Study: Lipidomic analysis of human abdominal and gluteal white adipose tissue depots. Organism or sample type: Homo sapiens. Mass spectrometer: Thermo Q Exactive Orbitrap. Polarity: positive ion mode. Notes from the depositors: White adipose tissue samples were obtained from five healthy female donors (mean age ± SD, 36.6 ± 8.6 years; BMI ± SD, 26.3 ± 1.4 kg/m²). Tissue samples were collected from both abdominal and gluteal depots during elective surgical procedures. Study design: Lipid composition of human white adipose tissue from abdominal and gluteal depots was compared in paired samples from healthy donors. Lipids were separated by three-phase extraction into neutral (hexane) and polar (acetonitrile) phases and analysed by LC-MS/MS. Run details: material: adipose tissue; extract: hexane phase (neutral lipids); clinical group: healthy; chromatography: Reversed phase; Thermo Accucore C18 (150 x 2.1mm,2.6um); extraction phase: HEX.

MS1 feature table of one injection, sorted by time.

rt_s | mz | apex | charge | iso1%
1668 | 299.2223 | 9.9e4 | - | -
1668 | 863.7536 | 9.2e4 | - | -
1668 | 767.6970 | 8.8e4 | - | -
1670 | 333.3005 | 1.0e5 | - | -
1670 | 895.7755 | 9.3e4 | - | -
1670 | 356.2893 | 8.5e4 | - | -
1673 | 411.1729 | 1.7e5 | - | -
1673 | 427.8474 | 1.7e5 | - | -
1673 | 337.2166 | 9.3e4 | - | -
1673 | 334.8374 | 8.7e4 | - | -
1673 | 446.3486 | 8.2e4 | - | -
1676 | 289.2743 | 1.4e5 | - | -
1676 | 459.3032 | 1.2e5 | - | -
1676 | 518.3705 | 9.6e4 | - | -
1676 | 930.7791 | 8.7e4 | - | -
1681 | 483.4096 | 1.6e5 | - | -
1681 | 253.1804 | 1.5e5 | - | -
1681 | 270.2797 | 1.5e5 | - | -
1681 | 300.2025 | 1.1e5 | - | -
1684 | 758.2231 | 2.6e5 | - | -
1684 | 686.2029 | 1.9e5 | - | -
1684 | 536.1668 | 1.8e5 | - | -
1686 | 686.4404 | 1.2e5 | - | -
1686 | 531.4094 | 1.1e5 | - | -
1686 | 329.2524 | 9.0e4 | - | -
1689 | 252.9977 | 2.2e5 | - | -
1689 | 267.1725 | 2.0e5 | - | -
1689 | 773.2758 | 8.6e4 | - | -
1689 | 327.2170 | 8.3e4 | - | -
1692 | 328.0120 | 1.9e5 | - | -
1692 | 268.2123 | 1.6e5 | - | -
1692 | 252.0507 | 1.2e5 | - | -
1692 | 919.8148 | 1.1e5 | - | -
1692 | 858.7596 | 8.5e4 | - | -
1694 | 563.8227 | 1.3e5 | - | -
1694 | 711.5980 | 1.0e5 | - | -
1694 | 464.3594 | 1.0e5 | - | -
1697 | 280.1630 | 3.1e5 | - | -
1697 | 265.2168 | 2.2e5 | - | -
1697 | 592.5422 | 1.2e5 | - | -
1697 | 388.2550 | 1.0e5 | - | -
1700 | 403.2335 | 2.8e5 | - | -
1702 | 404.3015 | 1.2e5 | - | -
1702 | 475.3107 | 1.2e5 | - | -
1702 | 532.3859 | 9.7e4 | - | -
1702 | 363.3112 | 9.4e4 | - | -
1702 | 497.8319 | 9.4e4 | - | -
1702 | 325.2378 | 9.2e4 | - | -
1705 | 889.7699 | 1.0e5 | - | -
1708 | 251.0007 | 3.0e5 | - | -
1708 | 497.4253 | 9.0e4 | - | -
1708 | 550.4923 | 8.1e4 | - | -
1710 | 276.8789 | 9.3e4 | - | -
1710 | 362.2264 | 8.1e4 | - | -
1713 | 446.2758 | 1.4e6 | - | -
1713 | 700.2556 | 1.8e5 | - | -
1713 | 251.1639 | 1.1e5 | - | -
1716 | 526.4324 | 4.8e5 | - | -
1716 | 640.5862 | 1.7e5 | - | -
1716 | 647.3848 | 1.6e5 | - | -
1716 | 401.2183 | 1.5e5 | - | -
1716 | 614.5669 | 1.2e5 | - | -
1716 | 917.7996 | 1.1e5 | - | -
1716 | 453.3988 | 9.9e4 | - | -
1716 | 341.0943 | 9.8e4 | - | -
1716 | 699.5977 | 8.9e4 | - | -
1718 | 251.1858 | 9.7e5 | - | -
1718 | 468.3907 | 4.0e5 | - | -
1718 | 625.2384 | 2.5e5 | - | -
1718 | 359.8595 | 1.2e5 | - | -
1718 | 556.4944 | 1.0e5 | - | -
1718 | 780.6709 | 9.8e4 | - | -
1718 | 334.8374 | 9.7e4 | - | -
1718 | 351.2532 | 9.2e4 | - | -
1718 | 332.8404 | 8.5e4 | - | -
1718 | 319.2254 | 8.1e4 | - | -
1721 | 329.0056 | 1.5e6 | - | -
1721 | 273.1854 | 3.0e5 | - | -
1724 | 299.2223 | 1.0e5 | - | -
1724 | 282.2796 | 8.9e4 | - | -
1724 | 337.2165 | 8.5e4 | - | -
1726 | 711.5976 | 1.1e5 | - | -
1726 | 425.1352 | 8.7e4 | - | -
1729 | 619.3532 | 1.0e5 | - | -
1729 | 598.5068 | 9.9e4 | - | -
1729 | 684.5784 | 9.6e4 | - | -
1729 | 699.7976 | 8.4e4 | - | -
1734 | 857.7477 | 2.0e5 | - | -
1734 | 294.2150 | 1.2e5 | - | -
1734 | 702.5375 | 9.3e4 | - | -
1737 | 896.7203 | 1.2e5 | - | -
1737 | 497.8318 | 8.8e4 | - | -
1739 | 618.3497 | 3.0e5 | - | -
1739 | 478.1793 | 8.5e4 | - | -
1742 | 570.4583 | 4.5e5 | - | -
1742 | 570.4377 | 9.6e4 | - | -
1742 | 665.4616 | 9.1e4 | - | -
1745 | 402.8252 | 1.9e5 | - | -
1745 | 869.6987 | 1.1e5 | - | -
1747 | 482.4063 | 5.8e5 | - | -
